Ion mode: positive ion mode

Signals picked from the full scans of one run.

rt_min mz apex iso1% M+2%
18.48 486.781 3.0e0 - -
18.48 193.923 4.6e1 - -
18.48 142.970 3.2e1 - -
18.48 184.961 4.7e0 - -
18.48 160.963 4.1e0 - -
18.49 415.759 9.1e0 - -
18.49 646.675 3.0e0 - -
18.51 118.950 2.8e1 - -
18.51 122.972 3.0e0 - -
18.52 114.966 2.6e1 - -
18.52 111.022 9.1e0 - -
18.53 311.866 4.1e0 - -
18.54 139.967 2.5e1 - -
18.54 101.049 5.1e0 - -
18.55 112.959 1.1e1 - -
18.55 131.924 6.1e0 - -
18.55 217.862 6.1e0 - -
18.55 115.941 4.1e0 - -
18.55 164.943 2.0e0 - -
18.56 129.948 6.1e0 - -
18.56 129.049 5.1e0 - -
18.57 117.938 4.2e1 - -
18.58 158.968 1.0e2 - -
18.58 193.929 3.4e1 - -
18.58 303.858 4.1e0 - -
18.59 111.028 1.4e1 - -
18.59 163.115 1.0e1 - -
18.59 145.935 3.1e1 - -
18.59 171.992 6.1e0 - -
18.59 119.057 4.1e0 - -
18.59 285.879 2.0e0 - -
18.60 186.960 3.7e1 - -
18.60 146.939 1.7e1 - -
18.62 139.039 9.1e0 - -
18.62 179.067 3.0e0 - -
18.65 149.959 6.1e0 - -
18.65 114.074 1.0e1 - -
18.66 580.646 2.0e0 - -
18.68 130.971 4.0e1 - -
18.69 159.975 1.9e1 - -
